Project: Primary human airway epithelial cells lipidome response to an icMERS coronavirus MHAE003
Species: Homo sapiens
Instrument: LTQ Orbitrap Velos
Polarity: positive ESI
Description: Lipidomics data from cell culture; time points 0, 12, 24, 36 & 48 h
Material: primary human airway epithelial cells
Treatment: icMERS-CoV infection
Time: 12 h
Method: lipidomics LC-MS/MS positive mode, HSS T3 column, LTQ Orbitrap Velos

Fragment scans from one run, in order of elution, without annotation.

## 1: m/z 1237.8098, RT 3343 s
{314.6618, 22}, {641.7970, 16}, {731.8966, 24}, {788.7603, 11}, {829.8243, 29},
{830.9486, 66}, {849.8745, 40}, {886.7906, 34}, {902.6584, 5}, {940.7230, 41},
{941.9669, 28}, {997.0424, 100}, {1013.9219, 4}, {1048.4146, 53}, {1053.1140, 7},
{1096.1335, 27}, {1126.2339, 28}, {1155.8787, 15}, {1201.9103, 55}, {1218.0128, 18}

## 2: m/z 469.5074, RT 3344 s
{149.1361, 4}, {201.1653, 7}, {211.1896, 4}, {256.2821, 5}, {273.9735, 3},
{296.8494, 5}, {326.3883, 4}, {348.3813, 3}, {366.7084, 8}, {380.4348, 6},
{394.9854, 4}, {398.1717, 4}, {399.6838, 4}, {412.4536, 7}, {413.4534, 20},
{420.7262, 5}, {427.7023, 4}, {428.3188, 8}, {434.7713, 16}, {452.6680, 100}

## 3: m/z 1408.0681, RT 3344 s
{477.5774, 4}, {618.5699, 4}, {627.7141, 4}, {691.0802, 6}, {716.8826, 8},
{734.8782, 100}, {735.8262, 7}, {810.9713, 35}, {859.0428, 7}, {1011.7399, 5},
{1111.1951, 9}, {1117.1345, 5}, {1225.2786, 13}, {1242.2032, 4}, {1387.8192, 6},
{1389.5360, 11}

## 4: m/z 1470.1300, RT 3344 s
{734.8020, 88}, {735.7859, 100}, {736.7814, 19}, {748.8268, 13}, {749.8282, 15},
{750.8066, 4}, {917.8733, 5}, {918.9077, 7}, {1410.4709, 4}

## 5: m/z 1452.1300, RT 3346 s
{716.7845, 4}, {717.9375, 10}, {718.8027, 100}, {732.8387, 12}, {734.7614, 64},
{735.7939, 7}, {748.7971, 15}, {917.8767, 9}, {1393.5027, 4}

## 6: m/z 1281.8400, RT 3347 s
{538.7444, 16}, {637.2462, 9}, {679.1069, 12}, {696.4601, 44}, {718.8663, 29},
{742.5355, 11}, {743.8219, 21}, {744.7831, 27}, {755.1129, 7}, {777.1989, 5},
{867.4734, 20}, {921.9557, 27}, {1062.6423, 63}, {1067.7775, 36}, {1169.4639, 12},
{1251.3068, 35}, {1263.3009, 18}, {1264.1840, 100}

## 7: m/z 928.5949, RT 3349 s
{95.9571, 6}, {97.9125, 5}, {146.9370, 5}, {162.0321, 5}, {184.0727, 45},
{206.1375, 5}, {252.2682, 6}, {264.2678, 69}, {281.2465, 99}, {282.2780, 8},
{295.2924, 5}, {309.2778, 100}, {376.8564, 5}, {434.8201, 5}, {588.5864, 7},
{836.8640, 5}

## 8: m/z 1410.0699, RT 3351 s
{308.2341, 15}, {491.4875, 6}, {690.7358, 8}, {692.8425, 42}, {718.8860, 36},
{732.8577, 11}, {734.9336, 30}, {736.0991, 9}, {736.8777, 7}, {743.0828, 8},
{760.8857, 7}, {763.4694, 7}, {772.9848, 7}, {784.9644, 8}, {810.9609, 11},
{813.0215, 15}, {858.8976, 100}, {859.9285, 53}, {861.5713, 6}, {915.1398, 14},
{998.1941, 11}, {1100.3447, 5}

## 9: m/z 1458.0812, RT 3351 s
{502.5493, 13}, {575.8313, 28}, {601.7681, 18}, {602.7944, 11}, {682.8497, 22},
{714.8078, 17}, {716.7911, 19}, {717.6146, 10}, {724.8002, 25}, {730.9923, 35},
{732.6573, 9}, {734.8981, 56}, {736.0042, 62}, {737.8616, 35}, {740.8230, 11},
{742.7330, 100}, {743.7123, 65}, {754.0514, 15}, {757.1302, 8}, {757.9158, 16},
{766.9111, 17}, {773.8231, 9}, {784.0728, 10}, {785.8701, 64}, {858.8812, 20},
{908.7686, 17}, {922.0021, 16}, {926.0065, 24}, {927.0532, 7}, {1078.4335, 12},
{1213.4277, 9}, {1285.1780, 15}, {1347.6628, 11}, {1399.5037, 14}, {1424.4268, 21},
{1425.8527, 71}

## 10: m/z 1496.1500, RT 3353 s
{734.8326, 79}, {735.8020, 83}, {736.7727, 15}, {748.8457, 12}, {749.8285, 14},
{760.8397, 85}, {761.8268, 100}, {762.8014, 20}, {774.8801, 11}, {775.8392, 15},
{917.8497, 5}, {918.9176, 6}, {943.9637, 4}, {945.0215, 6}, {1436.4618, 9},
{1437.4551, 4}

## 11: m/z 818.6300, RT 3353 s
{184.1145, 6}, {631.7782, 14}, {632.8145, 14}, {633.8108, 100}, {760.8738, 9},
{800.9492, 3}

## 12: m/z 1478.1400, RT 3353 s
{716.8999, 3}, {717.9783, 8}, {718.8232, 100}, {719.7961, 6}, {732.8738, 11},
{734.7972, 48}, {735.8145, 22}, {736.7975, 4}, {742.8300, 15}, {743.8723, 21},
{744.8544, 57}, {748.8492, 8}, {749.8845, 4}, {757.9081, 4}, {758.8878, 7},
{759.9078, 5}, {760.8412, 68}, {761.7604, 5}, {774.8278, 15}, {902.0474, 4},
{917.8713, 6}, {943.9655, 10}, {1419.4811, 8}

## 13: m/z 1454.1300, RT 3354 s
{718.8520, 87}, {719.8408, 100}, {720.8144, 24}, {732.8873, 9}, {733.8456, 13},
{734.8322, 58}, {735.8347, 59}, {736.8243, 16}, {748.9414, 10}, {749.8365, 14},
{750.9756, 3}, {902.9375, 4}, {918.0066, 8}, {919.0309, 10}, {919.9042, 4},
{1394.5802, 6}, {1395.5736, 5}

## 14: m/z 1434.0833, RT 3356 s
{577.7324, 3}, {693.0547, 6}, {716.8957, 21}, {718.9302, 100}, {732.8502, 8},
{735.0435, 24}, {735.9410, 5}, {737.0333, 4}, {760.8114, 21}, {761.9259, 31},
{799.1602, 8}, {899.9398, 6}, {901.8875, 6}, {930.3009, 5}, {936.5593, 6},
{1067.0955, 3}, {1263.3313, 6}, {1300.8320, 5}

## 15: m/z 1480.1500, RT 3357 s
{718.2319, 3}, {718.8834, 92}, {719.8433, 100}, {720.8600, 21}, {732.8365, 10},
{733.8815, 12}, {734.8509, 11}, {735.8390, 8}, {744.8683, 9}, {745.8728, 13},
{746.9478, 4}, {760.9012, 69}, {761.8674, 70}, {762.8667, 15}, {774.8862, 13},
{775.8963, 13}, {776.8845, 4}, {902.9772, 3}, {943.9191, 8}, {944.9562, 11},
{1420.4956, 8}, {1421.5848, 5}

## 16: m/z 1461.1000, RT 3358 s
{102.0765, 4}, {102.9382, 5}, {106.9162, 6}, {184.0725, 100}, {285.8096, 5},
{308.0649, 27}, {635.6068, 6}, {657.3809, 5}, {797.3474, 5}, {930.3851, 5},
{975.1119, 5}, {1012.9459, 5}, {1161.5476, 6}, {1263.0266, 6}, {1263.1649, 7},
{1298.4834, 10}, {1299.1145, 5}

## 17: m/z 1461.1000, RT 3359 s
{573.8208, 3}, {717.0442, 6}, {718.8456, 72}, {719.9315, 35}, {721.2151, 3},
{732.7524, 9}, {734.9417, 3}, {742.8156, 48}, {743.8138, 20}, {744.8981, 8},
{745.8325, 5}, {757.0132, 7}, {757.8982, 6}, {760.8625, 43}, {761.8282, 34},
{801.7755, 5}, {884.9042, 100}, {886.0536, 4}, {902.0586, 8}, {925.9709, 7},
{1059.0720, 3}, {1120.0948, 5}, {1402.5073, 4}

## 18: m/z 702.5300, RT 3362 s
{95.0854, 4}, {109.1007, 4}, {135.1171, 6}, {136.1200, 5}, {136.8769, 4},
{184.0746, 6}, {232.7799, 4}, {275.9572, 4}, {293.3019, 10}, {311.2573, 69},
{312.2605, 100}, {313.2635, 55}, {339.2905, 4}, {391.2773, 10}, {392.2806, 7},
{430.8678, 4}, {446.0633, 4}, {446.9175, 4}, {555.1637, 4}, {557.5626, 4},
{567.7260, 5}, {587.9144, 5}, {606.4272, 5}, {689.2101, 5}

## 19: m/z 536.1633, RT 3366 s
{149.0448, 55}, {167.0553, 23}, {221.0842, 11}, {223.0634, 10}, {225.0428, 7},
{239.0947, 8}, {281.0509, 54}, {299.0615, 100}, {326.9651, 4}, {341.0174, 7},
{344.9761, 33}, {355.0697, 3}, {359.0283, 17}, {415.0362, 30}

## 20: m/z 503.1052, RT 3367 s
{149.0445, 100}, {167.0551, 36}, {221.0835, 17}, {239.0940, 12}, {281.0505, 51},
{299.0610, 86}, {326.9653, 7}, {341.0172, 11}, {344.9755, 55}, {359.0278, 25},
{415.0356, 45}

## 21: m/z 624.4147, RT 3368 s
{205.2376, 5}, {221.0825, 4}, {231.1815, 5}, {295.2209, 14}, {297.7406, 4},
{369.3936, 18}, {380.4398, 5}, {395.4284, 6}, {406.7823, 5}, {414.5016, 6},
{447.4457, 5}, {456.8638, 5}, {457.5587, 5}, {460.5287, 4}, {462.6873, 11},
{470.5712, 10}, {482.4758, 5}, {512.5813, 15}, {528.4683, 4}, {530.8065, 4},
{536.8965, 11}, {538.7261, 6}, {547.9177, 12}, {552.7921, 5}, {563.8095, 31},
{564.8587, 18}, {568.4496, 100}, {571.8717, 4}, {580.0352, 4}, {580.8597, 8},
{589.8501, 6}, {592.5804, 5}, {603.8671, 8}, {606.6588, 97}, {607.6567, 56},
{615.6399, 19}

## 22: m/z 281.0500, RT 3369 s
{111.9917, 22}, {141.1720, 50}, {150.1888, 53}, {155.1598, 18}, {169.1234, 33},
{223.2795, 71}, {235.7343, 30}, {239.2715, 100}, {265.3321, 81}, {267.2368, 26}

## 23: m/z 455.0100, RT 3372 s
{199.1402, 15}, {203.2439, 16}, {338.3841, 24}, {339.4024, 6}, {354.6685, 14},
{366.4508, 5}, {371.6638, 6}, {396.3562, 36}, {407.4996, 17}, {425.9390, 25},
{436.6824, 100}, {438.5150, 3}

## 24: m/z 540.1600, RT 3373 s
{149.0446, 60}, {150.0433, 13}, {151.0412, 44}, {167.0550, 25}, {168.0546, 5},
{169.0515, 16}, {221.0845, 5}, {223.0786, 9}, {224.0653, 4}, {225.0597, 10},
{239.0949, 5}, {281.0506, 16}, {282.0508, 14}, {283.0475, 57}, {284.0470, 18},
{285.0450, 21}, {299.0609, 32}, {300.0614, 27}, {301.0582, 100}, {302.0589, 34},
{303.0553, 42}, {343.0135, 4}, {345.0103, 6}, {345.9755, 3}, {346.9734, 22},
{347.9733, 13}, {348.9700, 18}, {361.0250, 12}, {362.0262, 9}, {363.0221, 12},
{417.0335, 20}, {418.0329, 16}, {419.0319, 55}

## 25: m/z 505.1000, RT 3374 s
{106.9146, 3}, {138.1073, 3}, {149.0444, 100}, {150.0433, 12}, {150.1313, 3},
{151.0408, 24}, {167.0549, 34}, {169.0509, 6}, {185.2030, 4}, {221.0830, 10},
{223.0802, 9}, {239.0941, 8}, {281.0500, 19}, {282.0508, 11}, {283.0479, 23},
{296.8932, 4}, {299.0609, 40}, {300.0611, 18}, {301.0578, 47}, {328.9624, 7},
{343.0095, 6}, {344.9744, 16}, {345.9755, 9}, {346.9733, 38}, {359.0254, 7},
{360.0280, 3}, {361.0260, 17}, {394.8200, 4}, {396.1900, 3}, {417.0339, 25}

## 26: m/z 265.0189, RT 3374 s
{124.1335, 48}, {208.2054, 40}, {221.2556, 51}, {250.2112, 100}

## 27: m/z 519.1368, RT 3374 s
{118.9718, 3}, {149.0446, 58}, {166.7974, 3}, {167.0550, 23}, {171.8300, 3},
{215.1497, 3}, {221.0833, 8}, {225.0434, 5}, {240.8803, 3}, {271.1393, 4},
{281.0500, 57}, {299.0608, 100}, {322.1537, 4}, {344.9753, 30}, {359.0290, 13},
{373.9121, 3}, {415.0343, 17}

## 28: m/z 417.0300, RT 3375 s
{113.0579, 4}, {132.0263, 5}, {139.1022, 5}, {190.9492, 5}, {197.0305, 6},
{266.9595, 5}, {328.9672, 6}, {344.9754, 22}, {345.9746, 26}, {346.9722, 100},
{417.0333, 87}

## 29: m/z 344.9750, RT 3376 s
{91.0516, 8}, {123.1469, 35}, {133.8368, 14}, {135.0966, 18}, {170.0515, 18},
{184.1479, 10}, {284.9674, 10}, {328.3217, 100}

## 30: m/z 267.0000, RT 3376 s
{96.0285, 72}, {118.9697, 81}, {176.8886, 72}, {184.0699, 100}, {200.1825, 80},
{215.0064, 67}, {218.8865, 73}
